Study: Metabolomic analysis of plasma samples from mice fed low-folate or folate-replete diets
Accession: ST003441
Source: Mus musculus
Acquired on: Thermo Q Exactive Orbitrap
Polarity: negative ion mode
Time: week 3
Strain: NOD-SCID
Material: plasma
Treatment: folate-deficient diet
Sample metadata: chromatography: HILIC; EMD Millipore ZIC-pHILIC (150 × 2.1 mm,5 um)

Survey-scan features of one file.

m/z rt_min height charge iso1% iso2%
94.981 0.17 3.1e6 - - -
139.007 0.86 4.2e5 - - -
166.055 0.88 3.1e6 - - -
94.981 1.10 3.3e6 - - -
139.007 1.12 4.5e5 - - -
94.981 1.14 3.2e6 - - -
94.981 1.28 3.3e6 - - -
166.055 1.28 3.0e6 - - -
94.981 1.48 3.2e6 - - -
465.305 1.50 1.7e6 1 31 4
296.086 1.52 5.2e5 2 27 -
885.556 1.54 1.1e7 1 53 21
857.526 1.54 1.9e6 1 52 -
654.305 1.54 1.6e6 1 30 5
883.541 1.54 1.5e6 1 54 -
484.306 1.54 9.0e5 1 25 -
278.226 1.54 7.2e5 2 46 -
98.398 1.54 5.4e5 - - -
736.523 1.54 4.7e5 1 53 -
833.523 1.54 4.1e5 1 49 -
909.556 1.54 3.7e5 - - -
627.503 1.56 1.2e6 1 46 -
557.460 1.56 1.0e6 1 41 -
945.362 1.56 9.6e5 1 62 23
559.476 1.56 5.9e5 1 47 -
555.444 1.56 4.6e5 1 46 -
626.274 1.56 4.3e5 1 24 -
282.281 1.58 5.3e5 - - -
328.286 1.58 4.0e5 - - -
866.562 1.60 4.4e6 1 54 -
312.291 1.60 1.5e6 1 17 -
894.593 1.60 1.0e6 - - -
816.545 1.60 6.1e5 1 56 -
840.547 1.60 4.9e5 1 57 -
429.375 1.60 4.7e5 - - -
421.227 1.60 3.7e5 1 16 -
861.556 1.62 5.2e5 1 50 -
337.312 1.62 4.4e5 - - -
842.563 1.64 5.5e6 1 55 -
331.265 1.64 1.0e6 - - -
892.577 1.64 8.4e5 1 46 -
311.296 1.64 7.3e5 - - -
284.260 1.64 6.8e5 1 21 -
762.514 1.64 5.1e5 1 65 -
697.485 1.64 4.7e5 1 72 -
818.560 1.66 1.0e7 1 51 -
846.594 1.66 4.6e6 1 48 19
309.281 1.66 4.2e6 1 24 -
328.237 1.66 4.0e6 - - -
844.577 1.66 3.6e6 1 46 -
325.185 1.66 2.7e6 1 19 6
311.169 1.66 2.7e6 - - -
329.249 1.66 2.6e6 1 31 -
870.593 1.66 2.6e6 1 62 -
307.265 1.66 2.0e6 - - -
309.174 1.66 8.4e5 - - -
90.954 1.66 5.1e5 - - -
295.264 1.66 4.9e5 1 23 -
355.265 1.66 4.4e5 - - -
756.560 1.66 4.1e5 - - -
766.545 1.66 3.9e5 - - -
305.249 1.68 4.6e6 1 25 4
353.201 1.68 6.5e5 - - -
763.567 1.68 4.6e5 - - -
279.247 1.68 4.4e5 - - -
283.265 1.70 2.3e7 1 22 2
265.148 1.70 3.6e6 1 12 -
298.944 1.70 2.1e6 - - -
267.233 1.70 1.7e6 - - -
339.201 1.70 7.4e5 1 20 -
895.596 1.70 5.2e5 - - -
279.234 1.72 1.4e8 1 19 2
281.249 1.72 1.3e8 1 20 2
277.218 1.72 1.9e7 1 21 5
327.234 1.72 1.8e7 - - -
303.234 1.72 1.6e7 1 21 3
374.246 1.72 8.5e6 1 23 3
301.218 1.72 2.3e6 1 22 -
241.218 1.72 1.8e6 1 17 -
297.154 1.72 1.7e6 1 20 -
297.244 1.72 1.2e6 - - -
269.249 1.72 1.2e6 1 22 -
872.606 1.72 8.0e5 1 44 24
249.186 1.72 7.0e5 - - -
312.173 1.72 5.8e5 - - -
329.240 1.72 4.9e5 - - -
612.392 1.72 3.9e5 - - -
275.202 1.72 3.7e5 - - -
255.233 1.74 1.6e8 1 18 1
253.218 1.74 7.2e7 1 17 1
280.265 1.74 2.4e6 1 17 -
344.155 1.74 2.2e6 1 19 -
251.202 1.74 1.3e6 - - -
299.260 1.74 8.9e5 - - -
321.221 1.74 6.3e5 - - -
278.249 1.74 5.5e5 - - -
308.268 1.74 5.1e5 - - -
445.333 1.74 4.3e5 1 30 -
447.135 1.74 4.0e5 - - -
822.582 1.74 3.9e5 1 40 -
473.365 1.74 3.6e5 - - -
671.468 1.75 3.6e5 1 61 -
227.202 1.77 2.4e7 1 15 1
225.187 1.77 5.3e6 1 13 -
237.150 1.77 3.2e6 1 15 -
237.186 1.77 3.1e6 1 19 -
223.171 1.77 3.0e6 1 14 -
291.125 1.77 2.2e6 2 42 -
235.171 1.77 1.2e6 1 13 -
248.081 1.77 9.6e5 2 27 -
295.229 1.77 8.3e5 - - -
291.070 1.77 5.5e5 - - -
213.186 1.77 5.4e5 - - -
253.204 1.77 4.8e5 - - -
291.037 1.77 4.6e5 - - -
255.251 1.77 4.2e5 - - -
241.182 1.79 1.4e6 1 15 -
269.212 1.79 8.0e5 - - -
199.171 1.81 5.3e6 1 12 -
271.228 1.81 1.6e6 1 20 -
239.166 1.81 1.3e6 1 19 -
610.376 1.81 5.6e5 1 44 -
221.155 1.81 5.4e5 - - -
480.310 1.83 1.6e6 1 33 -
185.155 1.83 1.6e6 1 15 -
385.224 1.83 9.5e5 1 25 -
197.155 1.83 9.1e5 - - -
460.259 1.83 8.5e5 - - -
293.176 1.83 7.4e5 - - -
481.237 1.83 7.1e5 1 36 -
461.268 1.83 7.0e5 - - -
542.326 1.83 5.9e5 1 30 -
193.091 1.83 5.7e5 - - -
584.359 1.85 1.3e7 1 32 7
582.344 1.85 9.9e6 1 31 -
604.327 1.85 8.1e6 1 33 -
628.329 1.85 3.8e6 1 33 9
437.268 1.85 3.1e6 1 27 5
524.279 1.85 1.7e6 1 26 -
457.237 1.85 1.4e6 1 28 -
195.139 1.85 8.9e5 - - -
463.284 1.85 8.4e5 - - -
478.295 1.85 8.0e5 - - -
213.150 1.85 7.5e5 - - -
255.222 1.85 5.9e5 - - -
152.996 1.85 5.7e5 - - -
313.239 1.85 4.5e5 - - -
243.197 1.85 3.6e5 - - -
580.328 1.87 2.1e7 1 32 -
433.237 1.87 5.4e6 1 24 -
435.253 1.87 3.9e6 - - -
606.343 1.87 2.2e6 1 33 -
500.279 1.87 1.9e6 1 27 -
476.279 1.87 1.4e6 - - -
619.292 1.87 6.0e5 1 36 -
253.145 1.87 5.8e5 - - -
522.357 1.87 5.4e5 - - -
483.253 1.87 4.5e5 - - -
520.342 1.87 4.0e5 - - -
251.166 1.87 4.0e5 - - -
171.139 1.89 7.9e6 1 11 -
193.124 1.89 6.7e5 - - -
183.139 1.89 5.3e5 - - -
211.171 1.89 3.9e5 - - -
494.326 1.91 1.2e6 1 29 -
518.326 1.91 9.4e5 1 38 -
180.019 1.91 4.0e5 - - -
187.134 1.91 3.7e5 - - -
556.328 1.93 3.0e7 1 28 6
157.124 1.93 2.1e7 1 9 -
409.237 1.93 7.8e6 1 20 4
169.124 1.93 1.9e6 1 12 -
459.253 1.93 1.5e6 - - -
209.095 1.93 1.3e6 1 9 -
436.256 1.93 1.0e6 - - -
165.041 1.93 1.0e6 - - -
464.278 1.93 6.5e5 1 21 -
226.145 1.93 6.3e5 - - -
602.312 1.93 4.6e5 1 21 -
185.119 1.93 4.4e5 - - -
359.191 1.93 4.1e5 - - -
554.312 1.95 9.6e5 1 34 -
167.108 1.95 9.1e5 1 8 -
270.208 1.95 4.6e5 - - -
307.065 1.95 4.3e5 - - -
452.279 1.96 1.8e6 1 28 -
165.092 1.98 2.9e6 1 10 -
222.114 1.98 4.8e5 - - -
177.092 1.98 3.8e5 - - -
221.082 2.00 1.1e6 1 15 -
201.114 2.00 3.8e5 - - -
457.266 2.00 3.8e5 - - -
143.108 2.02 1.3e7 1 9 -
155.108 2.04 9.6e5 - - -
413.240 2.04 6.8e5 1 20 -
200.130 2.06 1.5e6 1 15 -
242.177 2.08 1.7e7 1 14 1
198.114 2.08 1.6e6 1 11 -
369.214 2.08 1.0e6 1 19 -
187.098 2.08 4.1e5 - - -
141.092 2.10 5.3e5 - - -
325.188 2.12 1.6e6 - - -
391.286 2.12 7.4e5 1 24 -
129.092 2.14 1.3e7 1 8 -
159.103 2.14 5.4e5 - - -
186.114 2.14 4.9e5 - - -
173.119 2.14 4.1e5 - - -
170.029 2.14 3.8e5 - - -
171.103 2.16 2.3e6 1 11 17
228.161 2.16 2.0e6 1 13 -
281.161 2.16 1.3e6 1 11 -
300.183 2.18 3.6e6 1 16 -
185.028 2.18 2.4e6 1 10 4
237.125 2.18 1.2e6 1 15 6
242.140 2.18 9.1e5 - - -
175.098 2.18 8.2e5 - - -
157.087 2.18 7.9e5 - - -
378.242 2.18 6.8e5 1 17 -
145.087 2.18 6.8e5 - - -
241.085 2.18 5.4e5 - - -
281.176 2.18 4.3e5 - - -
189.114 2.18 4.1e5 - - -
179.035 2.18 3.9e5 - - -
283.192 2.18 3.7e5 - - -
183.103 2.18 3.6e5 - - -
115.077 2.20 9.1e6 1 6 -
129.056 2.20 8.9e6 1 7 -
216.088 2.20 1.9e6 1 10 -
407.281 2.20 1.5e6 1 24 -
309.102 2.20 1.5e6 - - -
300.193 2.20 1.4e6 1 11 -
257.176 2.20 1.0e6 - - -
237.135 2.20 7.8e5 1 9 22
170.046 2.20 7.3e5 - - -
214.145 2.20 5.8e5 - - -
128.036 2.20 5.5e5 - - -
207.013 2.20 5.3e5 - - -
241.145 2.20 3.8e5 - - -
223.062 2.22 6.5e5 1 17 -
206.083 2.23 6.4e5 - - -
213.964 2.39 2.9e6 1 8 9
222.027 2.39 5.0e5 - - -
172.992 2.47 1.1e7 1 6 5
151.040 2.49 4.8e5 1 8 -
91.022 2.57 1.2e6 - - -
171.013 2.57 8.4e5 1 8 4
131.072 2.57 4.1e5 - - -
192.067 2.59 1.5e6 1 13 -
249.023 2.67 4.3e5 1 13 -
94.981 2.73 3.5e6 - - -
166.055 2.77 2.7e6 - - -
158.083 2.81 4.1e5 1 9 -
115.040 2.83 2.1e6 1 5 -
188.987 2.89 3.8e5 - - -
101.061 2.93 7.2e5 1 6 -
98.949 2.99 7.4e5 - - -
125.036 3.01 3.7e5 1 6 -
178.051 3.03 8.1e5 1 10 -
94.981 3.07 3.2e6 - - -
217.018 3.07 3.9e5 1 10 -
121.030 3.09 3.8e6 1 7 -
162.903 3.14 5.3e5 - - -
166.055 3.16 3.0e6 - - -
203.998 3.18 6.4e5 1 6 -
117.056 3.22 1.4e6 1 6 -
105.936 3.24 3.6e5 - - -
114.936 3.26 6.0e5 - - -
166.055 3.36 2.9e6 - - -
202.051 3.44 6.5e5 1 12 -
214.120 3.44 5.7e5 1 10 -
124.992 3.46 5.1e6 1 2 4
94.981 3.46 3.6e6 - - -
137.036 3.52 9.3e5 - - -
176.987 3.56 5.9e5 1 5 4
125.025 3.56 4.7e5 1 7 -
183.067 3.56 3.7e5 1 9 -
87.045 3.60 5.1e5 1 5 -
137.036 3.64 2.4e6 1 7 -
137.036 3.70 2.6e6 1 6 -
279.996 3.92 1.9e6 1 8 8
94.981 3.94 3.6e6 - - -
204.067 4.02 1.5e6 1 11 -
212.003 4.08 1.5e7 1 9 4
136.992 4.10 3.9e5 - - -
94.981 4.16 3.8e6 - - -
115.040 4.16 6.1e5 1 6 -
179.035 4.16 6.0e5 1 9 -
146.909 4.18 4.2e5 - - -
94.981 4.20 3.7e6 - - -
103.040 4.24 3.7e6 - - -
146.909 4.30 1.2e6 1 3 44
103.040 4.34 4.0e6 1 4 -
87.009 4.34 3.2e6 - - -
200.003 4.36 4.3e5 1 10 6
87.009 4.44 4.8e6 1 3 1
94.981 4.56 3.8e6 - - -
87.009 4.60 2.4e6 - - -
185.013 4.60 4.2e5 - - -
128.036 4.62 6.6e5 1 6 -
110.976 4.66 7.9e5 - - -
218.104 4.70 7.9e5 1 10 -
112.052 4.70 4.8e5 1 4 -
115.071 4.70 4.3e5 - - -
164.072 4.78 1.3e6 - - -
82.954 4.92 1.4e6 - - -
111.020 4.98 9.0e5 1 5 -
82.954 5.00 2.7e6 - - -
327.025 5.00 1.1e6 1 11 31
84.951 5.00 9.4e5 - - -
164.072 5.02 7.4e6 1 10 -
174.099 5.06 3.9e6 - - -
166.018 5.12 1.7e6 1 5 4
181.051 5.12 1.4e6 1 10 -
245.078 5.12 5.0e5 1 9 -
196.029 5.22 4.4e5 - - -
94.981 5.24 3.6e6 - - -
103.040 5.34 2.4e6 1 5 -
91.040 5.34 6.6e5 1 4 -
172.958 5.38 1.0e6 - - -
154.948 5.38 5.3e5 - - -
130.088 5.46 1.4e6 - - -
89.025 5.48 1.7e6 - - -
215.104 5.48 4.7e5 - - -
137.105 5.54 1.1e6 - - -
132.868 5.54 5.4e5 - - -
139.007 5.56 4.5e5 - - -
76.970 5.56 4.5e5 - - -
94.981 5.58 3.8e6 - - -
214.833 5.62 3.6e5 - - -
223.799 5.66 3.7e5 - - -
270.976 5.70 4.0e6 - - -
269.979 5.70 1.1e6 - - -
115.021 5.70 7.9e5 - - -
348.954 5.70 6.3e5 1 16 -
271.975 5.70 4.2e5 1 30 -
366.964 5.70 4.0e5 1 14 13
130.088 5.71 1.4e7 1 7 -
287.990 5.71 3.7e5 - - -
89.024 5.73 1.9e8 1 4 -
137.105 5.73 3.2e6 - - -
192.998 5.73 6.1e5 - - -
187.042 5.77 6.4e7 1 7 1
186.046 5.77 1.6e7 1 2 27
288.986 5.77 1.4e6 - - -
115.021 5.77 7.8e5 - - -
89.025 5.79 1.9e8 1 4 1
94.981 5.79 4.0e6 - - -
87.009 5.81 5.5e5 - - -
221.013 5.83 1.4e6 1 7 -
89.047 5.83 5.0e5 - - -
89.025 5.87 1.5e8 1 0 -
166.055 5.87 3.6e6 - - -
94.981 5.89 4.1e6 - - -
103.040 5.93 8.0e5 1 4 -
146.966 6.01 6.8e5 - - -
194.869 6.12 4.3e5 - - -
130.088 6.14 7.3e6 - - -
137.105 6.14 2.6e6 - - -
267.074 6.18 4.3e6 1 11 -
135.032 6.20 9.1e5 1 5 -
91.022 6.26 9.4e5 - - -
196.073 6.26 3.7e5 1 9 -
148.044 6.28 1.0e6 - - -
113.025 6.30 4.2e5 1 7 -
119.035 6.32 6.7e5 1 4 -
201.089 6.32 4.3e5 1 12 -
95.014 6.34 6.3e5 1 6 -
113.025 6.38 5.0e5 1 6 -
128.036 6.40 2.5e7 1 5 1
148.044 6.40 1.8e6 - - -
302.001 6.40 1.4e6 - - -
155.010 6.40 8.4e5 1 6 -
354.108 6.40 5.2e5 1 18 -
279.060 6.40 5.0e5 1 11 -
149.046 6.40 4.2e5 1 10 -
203.083 6.42 1.4e7 1 12 -
154.058 6.42 1.0e6 - - -
111.020 6.42 7.0e5 1 6 -
377.049 6.44 6.6e5 1 16 -
140.987 6.46 9.1e5 - - -
132.868 6.46 7.7e5 - - -
414.171 6.46 4.0e5 1 19 -
429.155 6.50 3.9e5 - - -
225.065 6.52 6.5e5 1 12 -
91.022 6.58 9.2e5 - - -
166.055 6.62 3.4e6 - - -
139.007 6.62 4.8e5 - - -
187.073 6.68 7.7e5 1 7 -
163.062 6.70 3.3e6 - - -
144.031 6.70 6.7e5 1 5 -
124.992 6.74 6.4e6 - - -
146.046 6.74 1.2e6 - - -
137.036 6.74 7.8e5 - - -
126.987 6.75 5.2e5 - - -
203.835 6.79 4.6e5 - - -
146.046 6.81 1.5e6 1 7 -
124.992 6.83 1.8e7 1 2 4
163.062 6.83 1.7e7 1 7 1
327.131 6.83 1.5e6 1 15 2
119.035 6.85 2.1e6 1 5 -
